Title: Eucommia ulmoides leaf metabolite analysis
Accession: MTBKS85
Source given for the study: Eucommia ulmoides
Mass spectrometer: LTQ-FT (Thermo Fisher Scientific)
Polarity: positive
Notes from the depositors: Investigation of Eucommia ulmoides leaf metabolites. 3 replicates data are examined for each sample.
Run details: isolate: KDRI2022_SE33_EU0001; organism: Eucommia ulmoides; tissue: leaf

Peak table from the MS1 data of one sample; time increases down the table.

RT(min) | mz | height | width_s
33.92 | 764.275 | 1.5e4 | 14
33.92 | 513.118 | 1.4e4 | 7
33.92 | 619.176 | 1.3e4 | 10
33.95 | 517.134 | 2.6e4 | 12
33.95 | 729.263 | 2.4e4 | 7
33.95 | 494.144 | 1.8e4 | 21
34.01 | 573.063 | 2.1e4 | 9
34.04 | 1021.188 | 3.1e4 | 9
34.04 | 1003.215 | 2.6e4 | 9
34.04 | 379.038 | 2.5e4 | 16
34.04 | 1025.197 | 1.7e4 | 11
34.04 | 275.552 | 1.7e4 | 13
34.04 | 303.050 | 1.6e4 | 7
34.07 | 449.094 | 7.4e4 | 11
34.07 | 471.075 | 1.9e4 | 9
34.07 | 224.554 | 1.4e4 | 7
34.09 | 471.084 | 1.7e4 | 11
34.12 | 759.287 | 5.5e4 | 12
34.12 | 927.212 | 4.7e4 | 14
34.12 | 794.325 | 3.7e4 | 12
34.12 | 453.113 | 3.5e4 | 26
34.12 | 922.201 | 2.9e4 | 16
34.12 | 799.280 | 2.9e4 | 11
34.12 | 922.236 | 2.7e4 | 12
34.12 | 470.145 | 2.5e4 | 18
34.12 | 698.148 | 2.0e4 | 9
34.12 | 492.605 | 1.6e4 | 12
34.12 | 236.184 | 1.5e4 | 16
34.19 | 904.268 | 2.1e4 | 9
34.19 | 1036.973 | 1.3e4 | 30
34.21 | 494.145 | 4.0e4 | 15
34.21 | 887.241 | 3.4e4 | 9
34.21 | 435.116 | 3.2e4 | 9
34.21 | 453.104 | 3.2e4 | 18
34.21 | 1061.393 | 3.1e4 | 26
34.21 | 379.039 | 2.7e4 | 22
34.21 | 328.089 | 2.5e4 | 11
34.21 | 924.263 | 2.2e4 | 13
34.21 | 1041.247 | 2.0e4 | 11
34.21 | 869.210 | 1.7e4 | 9
34.21 | 307.576 | 1.6e4 | 12
34.21 | 381.036 | 1.4e4 | 26
34.28 | 481.168 | 2.6e4 | 10
34.28 | 924.387 | 1.6e4 | 10
34.28 | 709.235 | 1.4e4 | 12
34.31 | 476.213 | 2.9e4 | 14
34.35 | 371.148 | 2.1e4 | 10
34.35 | 573.195 | 1.4e4 | 8
34.38 | 764.299 | 5.8e4 | 11
34.38 | 764.275 | 5.7e4 | 11
34.38 | 589.182 | 2.6e4 | 12
34.42 | 769.229 | 5.7e4 | 11
34.42 | 549.212 | 5.3e4 | 11
34.42 | 769.255 | 5.3e4 | 15
34.42 | 729.241 | 3.0e4 | 13
34.42 | 371.149 | 3.0e4 | 6
34.42 | 971.356 | 3.0e4 | 19
34.42 | 567.223 | 2.3e4 | 12
34.42 | 729.263 | 2.3e4 | 13
34.42 | 965.343 | 2.2e4 | 12
34.42 | 519.201 | 1.5e4 | 8
34.42 | 907.340 | 1.3e4 | 15
34.49 | 771.286 | 2.3e4 | 10
34.49 | 311.995 | 1.8e4 | 19
34.49 | 610.275 | 1.7e4 | 37
34.49 | 811.403 | 1.4e4 | 22
34.53 | 235.181 | 7.2e4 | 8
34.53 | 524.307 | 3.3e4 | 10
34.53 | 529.262 | 3.0e4 | 10
34.59 | 573.086 | 4.6e4 | 8
34.62 | 627.244 | 1.5e4 | 10
34.69 | 712.282 | 1.4e4 | 11
34.73 | 814.368 | 3.9e4 | 13
34.76 | 478.265 | 3.8e4 | 9
34.76 | 483.221 | 3.8e4 | 11
34.76 | 809.205 | 2.8e4 | 10
34.80 | 380.032 | 5.6e4 | 11
34.80 | 308.001 | 5.5e4 | 54
34.80 | 794.325 | 2.4e4 | 12
34.80 | 799.280 | 2.2e4 | 6
34.80 | 595.229 | 2.1e4 | 12
34.84 | 271.188 | 2.7e4 | 39
34.84 | 611.288 | 1.5e4 | 17
34.86 | 476.250 | 1.7e4 | 8
34.91 | 557.101 | 2.8e4 | 10
34.93 | 557.083 | 6.6e4 | 14
34.93 | 554.082 | 6.2e4 | 7
34.93 | 557.070 | 6.1e4 | 11
34.93 | 287.055 | 4.8e4 | 7
34.93 | 1069.182 | 4.1e4 | 8
34.93 | 1091.115 | 4.0e4 | 8
34.93 | 267.548 | 2.8e4 | 8
34.93 | 1069.136 | 2.8e4 | 8
34.93 | 268.056 | 2.7e4 | 10
34.93 | 268.051 | 2.7e4 | 7
34.93 | 457.207 | 2.5e4 | 8
34.93 | 1143.383 | 2.5e4 | 11
34.93 | 821.134 | 1.9e4 | 7
34.93 | 539.589 | 1.8e4 | 10
34.93 | 311.995 | 1.7e4 | 22
